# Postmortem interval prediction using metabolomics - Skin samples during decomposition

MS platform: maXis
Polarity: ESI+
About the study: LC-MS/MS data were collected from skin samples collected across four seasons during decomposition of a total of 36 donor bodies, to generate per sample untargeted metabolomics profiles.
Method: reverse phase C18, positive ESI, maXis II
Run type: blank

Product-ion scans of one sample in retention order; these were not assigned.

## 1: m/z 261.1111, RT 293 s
[177.0731(1.000) | 184.0932(0.545)]

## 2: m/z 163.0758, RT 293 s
[101.3566(0.067) | 105.0222(0.198) | 163.0789(1.000)]

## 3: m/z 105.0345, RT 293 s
[105.0131(0.305) | 105.0343(1.000)]

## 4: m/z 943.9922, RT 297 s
[177.0425(0.098) | 177.1346(0.081) | 332.8196(0.078) | 337.1041(0.151) | 338.0930(0.050) | 365.1291(0.069) | 378.9458(0.067) | 394.9973(0.055) | 425.7670(0.062) | 433.2855(0.069) | 551.2471(0.087) | 627.4295(0.067) | 677.0049(0.062) | 943.9943(1.000)]

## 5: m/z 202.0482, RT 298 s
[153.9713(0.186) | 160.1068(0.076) | 177.0540(0.141) | 202.0490(1.000)]

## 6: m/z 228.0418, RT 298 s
[93.0701(0.144) | 103.0708(0.209) | 106.0285(0.181) | 125.1359(0.196) | 141.8462(0.123) | 146.9662(0.110) | 149.0159(0.107) | 149.0540(0.144) | 150.0719(0.153) | 191.1605(0.160) | 209.1164(0.147) | 209.1621(0.101) | 211.0853(0.184) | 228.0457(1.000)]

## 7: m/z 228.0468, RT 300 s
[105.0329(0.257) | 109.1040(0.211) | 127.1124(0.270) | 149.0681(0.215) | 173.1339(0.215) | 211.0846(0.329) | 228.0441(1.000)]

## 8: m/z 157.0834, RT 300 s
[98.0644(0.211) | 118.9775(0.216) | 130.0823(0.141) | 144.9845(0.157) | 151.9768(0.135) | 157.0845(1.000)]

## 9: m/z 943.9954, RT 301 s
[335.0091(0.235) | 336.9692(0.221) | 337.1096(1.000) | 365.0830(0.282) | 397.1275(0.255) | 441.9337(0.208) | 449.9738(0.248) | 458.8711(0.329) | 481.9792(0.335) | 525.1439(0.322) | 598.3893(0.409) | 733.2553(0.268) | 911.0341(0.161) | 928.0839(0.275)]

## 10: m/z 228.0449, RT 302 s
[105.0361(0.837) | 121.0294(0.454) | 124.0526(0.523) | 149.0613(0.721) | 150.0926(0.396) | 155.0438(0.454) | 204.9735(0.407) | 208.2091(0.430) | 209.1367(0.128) | 211.1043(1.000)]

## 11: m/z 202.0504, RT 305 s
[143.0126(0.092) | 159.9357(0.143) | 183.0469(0.104) | 184.1370(0.074) | 185.0212(0.131) | 202.0507(1.000)]

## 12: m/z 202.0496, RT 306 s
[134.0164(0.113) | 141.9343(0.157) | 167.1135(0.136) | 182.0420(0.089) | 184.0814(0.249) | 185.1225(0.225) | 202.0522(1.000)]

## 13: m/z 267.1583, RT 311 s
[145.8774(0.600) | 251.1965(1.000)]

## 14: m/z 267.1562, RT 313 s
[121.0674(1.000) | 123.0867(0.542) | 165.1734(0.597) | 248.2681(0.889) | 251.1984(0.292) | 265.2539(0.334)]

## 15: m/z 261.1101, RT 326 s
[107.0887(0.062) | 261.1083(1.000)]

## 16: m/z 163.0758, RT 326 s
[105.0325(0.441) | 149.7829(0.037) | 163.0784(1.000)]

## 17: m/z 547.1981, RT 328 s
[233.0795(0.144) | 337.0078(0.042) | 337.1073(1.000) | 338.1104(0.233)]

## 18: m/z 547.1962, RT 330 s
[233.0775(0.195) | 337.0460(0.081) | 337.1060(1.000) | 338.0688(0.056) | 338.1055(0.184)]

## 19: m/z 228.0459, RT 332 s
[105.0310(0.169) | 149.0187(0.438) | 149.0667(1.000) | 158.9654(0.618) | 191.1477(0.461) | 211.0853(0.753)]

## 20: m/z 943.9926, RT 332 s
[205.1216(0.200) | 221.1000(0.241) | 337.1221(0.114) | 338.1230(0.156) | 367.1443(0.114) | 385.1624(0.136) | 399.0034(0.117) | 408.9747(0.156) | 576.9312(0.121) | 627.0044(0.156) | 627.1169(0.124) | 647.9600(0.114) | 698.1274(0.127) | 943.9943(1.000)]

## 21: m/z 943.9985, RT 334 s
[195.1058(0.471) | 232.8434(0.452) | 268.9563(0.260) | 337.0497(0.510) | 337.0898(1.000) | 340.3353(0.539) | 349.1143(0.327) | 451.0167(0.452) | 465.3320(0.279) | 523.9611(0.394) | 611.3265(0.385) | 665.9816(0.298) | 731.8326(0.269) | 752.7352(0.337)]

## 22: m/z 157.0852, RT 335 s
[101.0573(0.144) | 157.0874(1.000)]

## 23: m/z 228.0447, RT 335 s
[105.0314(0.815) | 107.0461(0.471) | 111.1178(0.210) | 149.0627(1.000) | 193.1889(0.286) | 211.0835(0.311) | 211.1102(0.496) | 212.0841(0.538) | 212.1346(0.126)]

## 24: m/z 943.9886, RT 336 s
[195.1254(0.865) | 221.0855(0.961) | 338.1245(0.577) | 359.0194(1.000) | 365.1064(0.750) | 378.7710(0.634) | 399.2460(0.538) | 443.0901(0.769) | 513.0098(0.673) | 555.0121(0.596) | 773.1126(0.634) | 866.4178(0.750) | 871.9332(0.788) | 908.0701(0.654)]

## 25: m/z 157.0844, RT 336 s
[111.0856(0.224) | 157.0860(1.000)]

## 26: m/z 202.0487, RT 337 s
[201.0373(0.301) | 201.1435(0.238) | 202.0518(1.000)]

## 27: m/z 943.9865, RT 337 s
[175.1139(0.120) | 197.1089(0.131) | 309.3403(0.165) | 337.0951(0.127) | 365.1318(0.192) | 390.8302(0.179) | 398.8679(0.120) | 518.5933(0.182) | 527.1014(0.137) | 527.9856(0.120) | 602.0334(0.120) | 629.8157(0.127) | 690.7782(0.120) | 943.9919(1.000)]

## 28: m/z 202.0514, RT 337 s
[78.1035(0.049) | 182.9588(0.116) | 185.1118(0.229) | 202.0518(1.000)]

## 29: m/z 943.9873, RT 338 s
[158.1024(0.121) | 233.0803(0.103) | 314.7400(0.103) | 314.7805(0.139) | 337.1027(0.253) | 339.1051(0.178) | 340.1844(0.124) | 395.0522(0.124) | 428.7006(0.129) | 460.3974(0.090) | 512.7852(0.093) | 522.8607(0.088) | 927.0679(0.098) | 943.9931(1.000)]

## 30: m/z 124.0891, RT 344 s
[124.0620(0.214) | 124.0860(1.000)]

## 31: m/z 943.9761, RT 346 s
[83.0349(0.908) | 219.1412(0.797) | 256.8014(0.759) | 281.1383(0.778) | 330.9945(0.574) | 337.0224(0.574) | 337.0919(1.000) | 339.1143(0.889) | 361.2082(0.722) | 367.2134(0.759) | 370.7316(0.648) | 482.9850(0.555) | 697.9470(0.648) | 715.0520(0.778)]

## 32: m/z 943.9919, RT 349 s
[140.0641(0.172) | 167.0899(0.195) | 186.1379(0.120) | 223.1060(0.120) | 237.0137(0.153) | 295.0183(0.127) | 334.9760(0.227) | 337.1081(0.549) | 504.9009(0.143) | 579.2216(0.162) | 706.8521(0.149) | 752.8247(0.130) | 868.2939(0.136) | 944.0012(1.000)]

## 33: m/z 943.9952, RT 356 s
[252.8686(0.722) | 306.9612(0.787) | 324.9593(0.869) | 328.9654(0.524) | 337.1071(0.590) | 426.9692(0.688) | 446.7355(0.787) | 515.0671(1.000) | 592.7504(0.476) | 601.0176(0.803) | 631.5278(0.639) | 680.9283(0.803) | 722.4240(0.541) | 781.1139(0.541)]

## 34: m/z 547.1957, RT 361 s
[233.0441(0.064) | 233.0771(0.244) | 235.0898(0.048) | 337.0156(0.043) | 337.1008(1.000) | 338.0262(0.053) | 338.1086(0.257) | 339.0805(0.042) | 339.1125(0.054)]

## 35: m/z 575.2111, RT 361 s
[118.9745(0.060) | 233.0852(0.091) | 249.0475(0.056) | 261.1069(0.418) | 337.1065(0.783) | 338.0878(0.125) | 338.1164(0.129) | 339.0665(0.070) | 365.0653(0.091) | 365.1395(1.000) | 366.1371(0.165) | 367.1321(0.065) | 390.0463(0.061) | 491.0578(0.058)]

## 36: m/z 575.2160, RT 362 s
[233.0746(0.077) | 257.0714(0.090) | 261.1097(0.351) | 308.9935(0.060) | 337.0652(0.163) | 337.1115(0.544) | 337.9700(0.064) | 338.0966(0.072) | 365.1337(1.000) | 366.1427(0.136) | 367.1431(0.076) | 387.0822(0.064) | 449.1930(0.063) | 573.1603(0.062)]

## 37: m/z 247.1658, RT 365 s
[124.0915(1.000) | 240.1245(0.195)]

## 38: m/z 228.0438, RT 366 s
[149.0592(0.108) | 182.1165(0.046) | 209.0403(0.059) | 211.0912(0.084) | 228.0430(1.000)]

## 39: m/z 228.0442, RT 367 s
[95.0824(0.130) | 127.1066(0.148) | 149.0452(0.104) | 209.1517(0.221) | 211.1001(0.120) | 216.1636(0.128) | 228.0458(1.000)]

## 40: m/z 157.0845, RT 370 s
[98.9766(0.101) | 157.0840(1.000)]

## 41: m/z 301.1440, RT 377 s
[233.0783(0.245) | 242.0557(0.119) | 251.2002(0.188) | 265.0979(0.144) | 266.1619(0.126) | 298.7335(0.159) | 301.1485(1.000)]

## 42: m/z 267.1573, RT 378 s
[125.1355(0.150) | 267.1561(1.000)]

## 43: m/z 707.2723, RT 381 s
[237.0649(0.084) | 247.1347(0.084) | 262.8987(0.059) | 337.0930(0.196) | 338.1102(0.099) | 364.8132(0.067) | 365.1357(1.000) | 366.1075(0.053) | 366.1402(0.212) | 392.9263(0.054) | 409.0694(0.063) | 433.1385(0.063) | 433.8953(0.062) | 705.4274(0.050)]

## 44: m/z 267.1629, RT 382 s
[81.0722(1.000) | 109.1002(0.823) | 125.0495(0.661) | 141.0721(0.588) | 249.0967(0.294) | 249.1467(0.500)]

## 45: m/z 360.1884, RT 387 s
[105.0248(0.100) | 163.0305(0.102) | 163.0758(1.000) | 164.0815(0.259) | 192.0273(0.156) | 208.8512(0.070) | 233.0814(0.105) | 257.0744(0.189) | 299.0905(0.097) | 299.2016(0.124) | 301.0720(0.094) | 321.2143(0.100) | 322.8748(0.078) | 341.2142(0.092)]

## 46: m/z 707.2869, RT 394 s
[319.1617(0.060) | 337.0346(0.061) | 337.0975(0.081) | 364.9987(0.063) | 365.0817(0.264) | 365.1314(1.000) | 366.0842(0.043) | 366.1372(0.223) | 395.0628(0.053) | 443.0282(0.044) | 447.1949(0.045)]

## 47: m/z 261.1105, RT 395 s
[260.1860(0.035) | 260.7386(0.024) | 261.0457(0.111) | 261.1107(1.000)]

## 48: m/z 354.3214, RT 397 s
[95.0184(0.214) | 97.1016(0.222) | 141.9445(0.192) | 149.1013(0.303) | 231.1608(0.209) | 231.2001(0.205) | 235.0893(0.239) | 245.2327(0.192) | 287.2641(0.269) | 295.2737(0.184) | 331.1942(0.209) | 331.3012(0.957) | 332.2995(0.359) | 354.3177(1.000)]

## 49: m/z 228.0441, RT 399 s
[149.0599(0.108) | 150.0954(0.078) | 191.1499(0.110) | 209.1184(0.086) | 209.1562(0.078) | 211.1089(0.108) | 228.0425(1.000)]

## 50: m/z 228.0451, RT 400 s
[125.0981(0.085) | 149.0540(0.169) | 187.9211(0.092) | 211.0995(0.093) | 211.1674(0.023) | 228.0462(1.000)]

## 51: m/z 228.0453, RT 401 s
[149.0624(0.165) | 153.0429(0.112) | 173.1433(0.209) | 211.1066(0.107) | 228.0455(1.000)]

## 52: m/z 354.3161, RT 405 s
[113.0838(0.146) | 117.0784(0.103) | 147.0300(0.114) | 149.1047(0.103) | 207.0981(0.090) | 218.2025(0.106) | 230.1479(0.101) | 313.2293(0.202) | 313.2930(0.164) | 329.6944(0.088) | 331.3047(0.811) | 332.1761(0.088) | 332.3053(0.297) | 354.3192(1.000)]

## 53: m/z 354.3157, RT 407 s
[95.0147(0.070) | 101.0419(0.073) | 111.1098(0.079) | 212.9986(0.071) | 313.2907(0.261) | 314.2924(0.073) | 329.2886(0.069) | 331.2560(0.124) | 331.3062(0.840) | 332.2248(0.071) | 332.2996(0.237) | 349.3018(0.092) | 352.1979(0.098) | 354.3191(1.000)]

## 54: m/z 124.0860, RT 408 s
[113.9251(0.065) | 113.9639(0.109) | 124.0875(1.000)]

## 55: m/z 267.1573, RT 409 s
[135.1164(0.655) | 187.1424(0.236) | 209.0413(1.000) | 211.1218(0.727)]

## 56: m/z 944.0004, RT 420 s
[196.8618(0.153) | 233.0481(0.218) | 241.0135(0.169) | 322.9263(0.173) | 335.1923(0.234) | 337.0994(0.149) | 365.1454(0.363) | 434.0982(0.181) | 512.0641(0.169) | 583.9292(0.101) | 664.9879(0.097) | 691.6442(0.109) | 897.9653(0.097) | 944.0009(1.000)]

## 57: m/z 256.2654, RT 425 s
[89.0669(0.642) | 109.1014(0.552) | 127.0715(0.731) | 143.0420(1.000) | 237.2206(0.836)]

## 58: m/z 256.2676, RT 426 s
[111.0716(0.976) | 113.1223(0.262) | 157.0912(1.000) | 182.9476(0.429)]

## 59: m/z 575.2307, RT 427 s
[181.2013(0.066) | 233.0685(0.098) | 243.1104(0.075) | 249.0335(0.059) | 261.1121(0.265) | 262.1225(0.088) | 265.0973(0.066) | 337.1070(0.709) | 338.0772(0.059) | 338.1151(0.249) | 339.1974(0.060) | 365.1352(1.000) | 366.1235(0.179) | 367.1234(0.064)]

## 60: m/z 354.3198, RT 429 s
[95.0144(0.118) | 130.0250(0.100) | 131.0934(0.137) | 191.1528(0.161) | 257.2247(0.149) | 313.2950(0.161) | 331.2146(0.173) | 331.2438(0.174) | 331.3041(1.000) | 332.2983(0.357) | 332.3426(0.110) | 333.2523(0.124) | 349.3275(0.120) | 354.3179(0.650)]

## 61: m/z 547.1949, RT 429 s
[233.0808(0.164) | 337.1039(1.000) | 338.1074(0.233)]

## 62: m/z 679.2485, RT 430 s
[337.1045(0.598) | 338.1106(0.116) | 365.1363(1.000) | 366.1397(0.163)]

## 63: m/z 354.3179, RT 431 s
[93.0428(0.115) | 111.0662(0.188) | 222.0666(0.154) | 227.1880(0.104) | 253.3053(0.173) | 301.2656(0.165) | 313.2931(0.283) | 331.2632(0.202) | 331.3022(1.000) | 332.2508(0.221) | 332.2977(0.344) | 333.3216(0.102) | 338.3327(0.127) | 349.3161(0.250)]

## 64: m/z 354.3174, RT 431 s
[117.0709(0.087) | 149.0966(0.088) | 293.2577(0.084) | 310.2977(0.194) | 313.2965(0.465) | 314.2915(0.107) | 314.3125(0.096) | 331.2222(0.102) | 331.2608(0.235) | 331.3031(0.537) | 332.3018(0.283) | 333.3131(0.120) | 338.3423(0.171) | 354.3195(1.000)]

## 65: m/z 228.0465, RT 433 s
[90.9777(1.000) | 149.0384(0.659)]

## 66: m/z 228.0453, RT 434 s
[158.9554(0.016) | 167.1479(0.081) | 194.1130(0.071) | 209.1455(0.065) | 228.0448(1.000)]

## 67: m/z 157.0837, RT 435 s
[157.0362(0.322) | 157.0862(1.000)]

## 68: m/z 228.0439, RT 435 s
[127.1097(0.170) | 168.8654(0.087) | 188.0809(0.061) | 209.1546(0.112) | 228.0478(1.000)]

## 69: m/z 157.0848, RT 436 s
[97.0965(0.109) | 157.0830(1.000)]

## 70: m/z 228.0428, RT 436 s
[149.0678(0.072) | 150.0676(0.117) | 160.9905(0.084) | 209.1101(0.091) | 209.1455(0.084) | 228.0423(1.000)]

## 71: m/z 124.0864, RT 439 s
[107.0864(0.077) | 124.0876(1.000)]

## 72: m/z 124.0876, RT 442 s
[85.8875(0.141) | 124.0887(1.000)]

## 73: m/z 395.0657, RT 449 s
[160.0830(0.186) | 217.0808(0.162) | 274.9588(0.227) | 333.1810(0.279) | 336.9469(0.190) | 337.0565(0.429) | 337.1022(1.000) | 338.1183(0.121) | 338.8548(0.057) | 339.1071(0.316) | 353.2599(0.113) | 355.2912(0.162) | 393.3603(0.134)]

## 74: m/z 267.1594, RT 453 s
[170.1661(0.646) | 201.0491(0.800) | 209.0855(0.585) | 209.1022(0.539) | 265.1040(1.000)]

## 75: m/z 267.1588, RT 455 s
[80.9494(0.171) | 267.1573(1.000)]

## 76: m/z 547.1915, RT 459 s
[174.0493(0.040) | 177.1082(0.045) | 233.0707(0.147) | 234.0844(0.048) | 337.1059(1.000) | 338.0479(0.040) | 338.1106(0.232) | 339.1050(0.050) | 365.1419(0.042) | 365.2340(0.083)]

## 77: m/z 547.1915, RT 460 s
[233.0827(0.146) | 234.0783(0.099) | 335.1279(0.044) | 337.0291(0.080) | 337.1101(1.000) | 338.0830(0.217) | 338.1033(0.156) | 346.8252(0.046) | 354.2802(0.069) | 365.1378(0.048)]

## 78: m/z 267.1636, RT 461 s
[150.0747(0.642) | 189.1108(1.000)]

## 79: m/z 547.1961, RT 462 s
[113.1369(0.061) | 233.0774(0.138) | 337.1058(1.000) | 338.1089(0.150)]

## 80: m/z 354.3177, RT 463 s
[117.0708(0.086) | 131.0843(0.069) | 147.0841(0.077) | 233.1877(0.049) | 245.2306(0.062) | 246.2377(0.064) | 308.2473(0.049) | 313.2923(0.128) | 314.2803(0.063) | 314.3008(0.082) | 331.3015(1.000) | 332.3064(0.287) | 349.3192(0.074) | 354.3175(0.990)]

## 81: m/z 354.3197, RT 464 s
[101.0379(0.057) | 117.0696(0.064) | 131.0734(0.057) | 147.0860(0.057) | 148.0885(0.045) | 222.0676(0.052) | 313.2850(0.254) | 314.2763(0.069) | 331.3039(1.000) | 332.2505(0.078) | 332.3046(0.239) | 349.2986(0.047) | 349.3252(0.087) | 354.3179(0.759)]

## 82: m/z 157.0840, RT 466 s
[116.9722(0.121) | 157.0865(1.000)]

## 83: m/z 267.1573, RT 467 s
[109.0893(0.210) | 128.0800(0.258) | 197.0669(0.246) | 223.1753(0.165) | 231.1080(0.141) | 233.0693(0.048) | 267.1533(1.000)]

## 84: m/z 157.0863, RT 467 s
[139.1105(1.000)]

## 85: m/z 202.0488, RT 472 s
[153.9621(0.214) | 202.0505(1.000)]

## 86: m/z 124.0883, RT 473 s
[123.0884(0.040) | 123.8831(0.056) | 123.9597(0.026) | 124.0365(0.128) | 124.0869(1.000)]

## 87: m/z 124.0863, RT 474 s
[123.0918(0.133) | 123.1231(0.053) | 124.0522(0.152) | 124.0887(1.000)]

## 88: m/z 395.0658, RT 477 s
[80.9436(0.105) | 105.0720(0.188) | 187.1068(0.224) | 253.1104(0.166) | 259.1098(0.227) | 261.1111(0.125) | 337.0658(0.297) | 337.1089(1.000) | 338.0951(0.118) | 354.2789(0.182) | 361.1668(0.150) | 378.3317(0.182) | 379.3452(0.214) | 393.2812(0.169)]

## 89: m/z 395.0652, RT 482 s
[241.2049(0.193) | 272.1688(0.189) | 299.1585(0.154) | 324.0867(0.165) | 337.1066(1.000) | 338.0264(0.217) | 338.1086(0.291) | 339.1114(0.327) | 393.2422(0.154) | 393.2868(0.169)]

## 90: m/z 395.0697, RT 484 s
[214.9379(0.080) | 247.2483(0.087) | 288.2920(0.102) | 319.1132(0.056) | 337.0291(0.046) | 337.1023(1.000) | 337.3056(0.049) | 338.1120(0.060) | 338.1279(0.061) | 339.1094(0.051) | 353.2738(0.063) | 359.2109(0.077) | 377.2928(0.065) | 393.1763(0.068)]

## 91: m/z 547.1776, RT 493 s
[233.0820(0.281) | 270.9589(0.047) | 337.1025(1.000) | 338.0320(0.077) | 338.1111(0.305) | 339.1139(0.085) | 353.1517(0.049) | 365.1245(0.041) | 486.4397(0.051) | 531.3825(0.061) | 544.4730(0.055)]
